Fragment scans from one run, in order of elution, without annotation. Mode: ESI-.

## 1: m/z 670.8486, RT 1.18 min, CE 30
(607.8574,0.43) | (510.1025,0.41) | (473.9083,0.43) | (408.9707,0.47) | (357.0962,0.44) | (158.9747,0.63) | (144.0520,0.43) | (143.0975,0.45) |
(100.9325,1.00) | (96.9151,0.45)

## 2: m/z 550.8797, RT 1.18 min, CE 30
(495.3539,1.00) | (389.0568,0.91) | (372.8961,0.90) | (248.8171,0.87) | (204.8972,0.78) | (116.1286,0.89)

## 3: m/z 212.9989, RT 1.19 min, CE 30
(180.8587,0.16) | (168.9887,0.85) | (166.9929,0.12) | (128.0091,1.00) | (118.9232,0.57) | (112.9846,0.59) | (111.9993,0.11) | (93.0335,0.51) |
(71.9715,0.11) | (64.0169,0.11)

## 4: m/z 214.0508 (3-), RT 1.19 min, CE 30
(503.0354,0.08) | (490.5907,0.08) | (486.6511,0.08) | (302.6060,0.09) | (214.0502,1.00) | (165.3844,0.08) | (112.5533,0.08) | (60.0901,0.07) |
(50.5084,0.07) | (50.4894,0.07)

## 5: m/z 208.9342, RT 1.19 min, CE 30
(199.0200,1.00) | (190.0072,1.00) | (151.8711,0.96) | (143.1802,0.95) | (82.1046,0.98) | (51.0658,0.91)

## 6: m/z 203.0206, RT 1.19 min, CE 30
(162.1309,0.08) | (161.0096,1.00) | (160.8918,0.16) | (128.1730,0.08) | (115.9196,0.20) | (113.0285,0.09) | (99.9250,0.11)

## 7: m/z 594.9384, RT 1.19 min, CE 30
(543.0296,0.93) | (518.9120,0.91) | (497.6763,0.88) | (411.1762,0.92) | (404.3465,1.00) | (336.0856,0.90) | (299.7568,0.88) | (210.1567,0.99) |
(210.1446,0.91) | (196.0984,0.97)

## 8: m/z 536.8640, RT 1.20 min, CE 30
(387.9345,0.27) | (302.6047,0.38) | (246.5666,0.30) | (214.4214,1.00) | (214.4091,0.55) | (150.8297,0.31) | (117.4519,0.27) | (114.5272,0.26) |
(63.9807,0.25) | (50.5759,0.26)

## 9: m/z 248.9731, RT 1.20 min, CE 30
(249.1496,0.01) | (249.0035,0.01) | (248.9973,0.01) | (248.9731,1.00) | (248.9428,0.01)

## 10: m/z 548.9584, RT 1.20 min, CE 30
(429.4236,1.00) | (295.1794,0.89) | (173.8751,0.88) | (126.0174,0.97) | (51.9226,0.83)

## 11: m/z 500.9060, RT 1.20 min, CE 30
(449.8917,0.85) | (383.1042,0.83) | (259.1123,1.00) | (155.9428,0.81) | (145.1337,0.90) | (117.0392,0.96) | (98.0794,0.77) | (73.9767,0.84) |
(61.9519,0.73)

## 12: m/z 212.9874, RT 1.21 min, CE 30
(180.9062,0.09) | (169.1219,0.09) | (168.9887,0.82) | (166.9930,0.12) | (128.0093,1.00) | (123.0219,0.08) | (118.9234,0.43) | (112.9847,0.56) |
(93.0336,0.20) | (68.9946,0.13)

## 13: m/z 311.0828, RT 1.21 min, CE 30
(311.1686,0.34) | (311.1246,0.01) | (311.0826,1.00) | (310.0746,0.01)

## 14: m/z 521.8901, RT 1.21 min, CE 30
(505.7517,0.35) | (336.3481,0.37) | (318.3291,0.31) | (165.1231,0.33) | (162.1564,0.35) | (85.9462,0.30) | (62.0311,0.32) | (61.9873,1.00) |
(59.9302,0.33) | (57.8963,0.31)

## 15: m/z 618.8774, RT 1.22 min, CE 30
(519.7800,0.24) | (338.0918,0.23) | (229.7844,0.22) | (210.0899,1.00) | (210.0700,0.38) | (162.1504,0.29) | (158.9747,0.44) | (115.9198,0.84) |
(100.9745,0.22) | (100.9325,0.54)

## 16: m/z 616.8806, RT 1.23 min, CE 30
(575.9056,0.22) | (212.9549,0.47) | (212.9438,0.86) | (210.1066,0.66) | (210.0864,1.00) | (210.0660,0.22) | (210.0498,0.21) | (158.9748,0.32) |
(115.9194,0.23) | (100.9327,0.30)

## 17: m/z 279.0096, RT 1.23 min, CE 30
(238.1600,0.08) | (232.9243,0.13) | (222.9348,0.09) | (214.9733,0.38) | (214.9622,0.13) | (128.0092,1.00) | (125.0988,0.08) | (113.8618,0.08) |
(98.8867,0.09)

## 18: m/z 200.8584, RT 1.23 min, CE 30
(200.8586,1.00) | (183.1024,0.09) | (158.8920,0.11) | (139.1119,0.14) | (122.1385,0.07) | (99.9248,0.16) | (82.0611,0.07) | (64.9768,0.07) |
(59.0128,0.12)

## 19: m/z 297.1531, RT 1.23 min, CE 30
(297.1529,1.00) | (286.3416,0.01) | (232.9247,0.01) | (213.8190,0.05) | (137.9209,0.01) | (121.0191,0.01) | (110.9283,0.01)

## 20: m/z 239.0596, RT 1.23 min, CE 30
(223.0280,1.00) | (195.1385,0.49) | (186.9712,0.03) | (154.0626,0.08) | (151.1121,0.03) | (117.0841,0.03) | (91.0211,0.08) | (84.8652,0.03) |
(83.0128,0.03) | (64.0636,0.04)

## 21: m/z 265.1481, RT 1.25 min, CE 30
(265.1479,1.00) | (210.0654,0.33) | (162.5766,0.02) | (133.5644,0.02) | (131.7221,0.02) | (96.9590,0.14) | (89.8277,0.02) | (89.3259,0.02) |
(87.4391,0.02) | (60.5181,0.02)

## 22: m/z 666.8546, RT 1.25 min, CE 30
(511.9447,0.17) | (174.2217,0.18) | (158.9747,0.48) | (115.9199,1.00) | (100.9326,0.52)

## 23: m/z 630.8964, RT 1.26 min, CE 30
(600.3643,0.29) | (474.3639,0.30) | (453.4314,0.33) | (407.3146,0.31) | (158.9748,0.58) | (115.9196,1.00) | (112.1095,0.30) | (109.1192,0.29) |
(100.9325,0.62) | (68.9275,0.30)

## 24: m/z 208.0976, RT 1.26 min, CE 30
(208.0975,1.00) | (166.0615,0.19) | (162.1304,0.02) | (124.9366,0.02) | (117.8613,0.02) | (81.9352,0.02) | (77.0647,0.02)

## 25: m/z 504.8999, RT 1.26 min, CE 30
(414.2200,0.78) | (400.4617,0.80) | (187.8383,0.93) | (64.0632,1.00)

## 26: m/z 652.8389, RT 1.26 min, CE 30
(483.2152,0.34) | (479.3615,0.35) | (452.3470,0.35) | (335.0983,0.35) | (318.8566,0.32) | (161.9077,0.31) | (158.9747,0.87) | (128.1527,0.31) |
(115.9197,1.00) | (100.9325,0.73)

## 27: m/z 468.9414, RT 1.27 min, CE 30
(465.2997,0.85) | (372.9577,0.89) | (348.0438,0.84) | (317.8068,1.00) | (292.6914,0.91) | (199.9747,0.81) | (162.1314,0.86) | (127.0213,0.86) |
(93.0589,0.77) | (82.0816,0.75)

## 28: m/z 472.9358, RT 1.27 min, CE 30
(389.6723,1.00) | (323.1553,0.88) | (256.0702,0.93) | (189.0237,0.82) | (187.0317,0.97) | (161.0503,0.86) | (139.1345,0.84) | (125.8708,0.75)

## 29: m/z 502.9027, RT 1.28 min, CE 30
(466.8935,0.95) | (346.2493,0.86) | (230.9164,0.90) | (216.0184,1.00) | (72.0981,0.83)

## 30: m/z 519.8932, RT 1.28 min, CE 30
(411.0783,0.31) | (358.2758,0.27) | (218.1117,0.29) | (214.2023,1.00) | (214.1900,0.68) | (125.1500,0.30) | (61.9873,0.60)

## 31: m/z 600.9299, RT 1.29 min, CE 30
(584.6719,0.26) | (238.9035,0.22) | (210.1551,0.31) | (210.1368,0.97) | (210.1318,1.00) | (210.1142,0.42) | (175.0391,0.21) | (160.9648,0.22) |
(147.8991,0.29) | (128.9249,0.20)

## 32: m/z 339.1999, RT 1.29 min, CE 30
(339.1998,1.00) | (247.7761,0.04) | (215.2617,0.06) | (212.0073,0.05) | (211.9886,0.07) | (149.1397,0.05) | (122.8369,0.05)

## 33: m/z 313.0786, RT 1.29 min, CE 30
(191.0174,0.03) | (185.9545,0.03) | (94.9425,0.03) | (93.0004,0.04) | (91.0210,1.00) | (86.0858,0.03) | (74.9898,0.06) | (56.9072,0.03)

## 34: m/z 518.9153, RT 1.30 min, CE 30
(470.0123,0.84) | (469.9727,1.00) | (407.3731,0.74) | (291.2555,0.82) | (286.7472,0.75) | (219.7978,0.80) | (149.0647,0.75) | (143.1552,0.71) |
(71.8885,0.75)

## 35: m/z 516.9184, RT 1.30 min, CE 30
(470.1405,0.18) | (256.1308,0.17) | (245.2926,0.17) | (213.9043,1.00) | (213.8923,0.29) | (199.0756,0.20) | (198.1666,0.18)

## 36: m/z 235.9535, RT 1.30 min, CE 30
(214.4254,0.27) | (214.4133,0.27) | (108.2579,0.09) | (106.5697,0.10) | (63.2093,0.10) | (61.9873,1.00) | (61.2894,0.09) | (57.8678,0.10) |
(50.5622,0.10) | (50.5147,0.10)

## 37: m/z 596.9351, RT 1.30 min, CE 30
(270.7914,0.33) | (226.1695,0.30) | (211.7595,0.89) | (210.1641,0.54) | (210.1402,1.00) | (210.0995,0.35) | (115.9199,0.53) | (100.9327,0.30) |
(90.9359,0.21) | (81.8748,0.29)

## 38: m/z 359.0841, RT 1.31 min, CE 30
(302.6071,0.18) | (302.5873,0.14) | (210.3817,1.00) | (102.6686,0.08) | (91.0209,0.26) | (79.5462,0.08) | (78.0309,0.08) | (62.7443,0.08) |
(53.5563,0.08) | (50.2035,0.08)

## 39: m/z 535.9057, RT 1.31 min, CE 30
(507.1657,0.35) | (191.8848,0.31) | (181.1584,0.30) | (165.0138,0.34) | (104.9850,0.32) | (61.9873,1.00)

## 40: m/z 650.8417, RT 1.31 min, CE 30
(607.1158,0.13) | (527.2145,0.13) | (289.0987,0.16) | (286.2900,0.14) | (210.1163,0.99) | (210.1037,1.00) | (158.9750,0.25) | (115.9197,0.41) |
(100.9327,0.28) | (61.9885,0.16)

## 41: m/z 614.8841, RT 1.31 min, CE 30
(431.2513,0.30) | (294.7065,0.29) | (286.8719,0.27) | (213.0721,0.46) | (213.0592,1.00) | (172.1200,0.22) | (77.1080,0.24) | (70.0086,0.25) |
(60.9527,0.26)

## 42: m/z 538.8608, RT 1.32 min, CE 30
(351.2182,0.16) | (307.3211,0.15) | (272.9488,0.15) | (211.2031,0.79) | (211.1911,1.00) | (211.1748,0.17) | (167.7893,0.15) | (159.8862,0.14) |
(126.9605,0.16)

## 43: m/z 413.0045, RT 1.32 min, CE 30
(397.9803,0.85) | (335.0571,1.00) | (162.9230,0.37) | (116.9275,0.48) | (99.9249,0.36) | (84.0148,0.31) | (78.1069,0.35)

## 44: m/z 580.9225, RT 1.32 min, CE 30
(459.5146,0.06) | (382.2069,0.06) | (300.1657,0.07) | (210.1900,1.00) | (97.0670,0.06) | (58.9643,0.06)

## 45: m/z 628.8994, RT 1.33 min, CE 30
(500.1505,0.12) | (423.5009,0.12) | (298.7830,0.11) | (261.7649,0.11) | (210.0864,0.17) | (210.0727,1.00) | (210.0564,0.52) | (210.0438,0.20) |
(194.1331,0.12) | (79.9828,0.11)

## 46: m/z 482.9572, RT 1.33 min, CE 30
(473.0124,1.00) | (446.9348,0.99) | (437.9183,0.84) | (119.9517,0.98) | (95.9458,0.77) | (87.8721,0.89) | (74.0169,0.81) | (60.0162,0.89) |
(59.0045,0.80)

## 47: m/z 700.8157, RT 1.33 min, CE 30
(678.2694,0.76) | (648.7139,0.62) | (454.4526,0.65) | (170.0725,0.53) | (160.8061,0.50) | (158.9749,0.56) | (138.9658,0.56) | (115.9196,0.65) |
(100.9324,1.00)

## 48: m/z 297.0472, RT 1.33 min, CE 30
(297.0475,1.00) | (281.0154,0.32) | (95.9987,0.22) | (80.9018,0.21)

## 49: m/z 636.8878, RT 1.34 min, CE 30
(302.5954,0.77) | (247.3714,0.38) | (214.4343,0.37) | (214.4217,1.00) | (214.4110,0.71) | (171.4531,0.33) | (136.1255,0.34) | (117.1149,0.34) |
(86.2618,0.33) | (65.2133,0.33)

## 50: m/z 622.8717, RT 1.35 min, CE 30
(571.1927,0.97) | (560.1150,0.92) | (395.7034,0.94) | (376.1782,0.81) | (331.3051,0.76) | (325.9745,0.78) | (229.9826,1.00) | (185.2226,0.84) |
(135.9203,0.76) | (115.9193,1.00)

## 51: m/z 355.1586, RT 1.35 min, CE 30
(355.1581,0.87) | (348.6523,0.19) | (337.7114,0.22) | (319.9308,0.25) | (218.0503,0.20) | (212.7807,1.00) | (212.7685,0.45) | (117.9267,0.21) |
(116.9275,0.38) | (99.9245,0.22)

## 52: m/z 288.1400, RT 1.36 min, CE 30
(245.0849,1.00) | (213.9717,0.24) | (209.8537,0.28) | (198.1566,0.33) | (162.1876,0.26) | (117.8721,0.27) | (85.0801,0.26) | (50.9352,0.28)

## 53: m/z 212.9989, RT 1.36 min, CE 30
(180.9069,0.15) | (176.9483,0.05) | (168.9886,0.33) | (166.9933,0.06) | (161.9576,0.04) | (151.1123,0.05) | (128.0092,1.00) | (118.9232,0.19) |
(112.9845,0.39) | (68.9944,0.06)

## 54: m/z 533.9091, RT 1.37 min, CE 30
(525.3203,0.99) | (337.1306,0.90) | (270.7724,1.00) | (213.1019,0.90) | (171.1466,0.88) | (139.9399,0.76) | (119.0007,0.85) | (84.0374,0.86) |
(53.0078,0.85)

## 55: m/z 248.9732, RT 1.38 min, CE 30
(249.0486,0.01) | (249.0029,0.01) | (248.9731,1.00) | (248.9422,0.01) | (248.9063,0.01)

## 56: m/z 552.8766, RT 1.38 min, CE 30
(439.2562,1.00) | (313.2212,0.98) | (171.9162,0.83) | (156.9105,0.98) | (91.8595,0.93) | (83.9589,0.90) | (83.0249,1.00) | (80.0785,0.90)

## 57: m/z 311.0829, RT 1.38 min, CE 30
(311.0824,1.00) | (174.9553,0.13) | (119.8470,0.04) | (79.9260,0.04) | (72.0895,0.03)

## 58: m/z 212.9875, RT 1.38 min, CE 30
(180.9069,0.12) | (176.9488,0.08) | (168.9887,0.52) | (166.9933,0.06) | (159.0365,0.05) | (128.0092,1.00) | (118.9231,0.25) | (112.9846,0.39) |
(108.9614,0.06) | (68.9948,0.07)

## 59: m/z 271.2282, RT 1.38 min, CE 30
(271.2280,1.00) | (147.8108,0.10) | (139.9472,0.11) | (136.8661,0.11) | (116.9275,0.37) | (115.9198,0.19) | (92.0112,0.10) | (77.0280,0.09) |
(64.0625,0.14) | (59.0128,0.15)

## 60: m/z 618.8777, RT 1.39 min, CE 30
(368.0672,0.10) | (233.9068,0.10) | (210.2663,0.20) | (210.2525,1.00) | (210.2413,0.50) | (210.0976,0.35) | (210.0760,0.27) | (158.9748,0.22) |
(115.9197,0.32) | (100.9326,0.22)

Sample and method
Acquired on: Thermo Q Exactive HF-X Orbitrap
Sample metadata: method: reversed phase C30, polarity switching; run type: pooled QC; sample source: Plasma VLDL Fraction; sec fraction: QC Pool; material: Blood (plasma)
Dataset: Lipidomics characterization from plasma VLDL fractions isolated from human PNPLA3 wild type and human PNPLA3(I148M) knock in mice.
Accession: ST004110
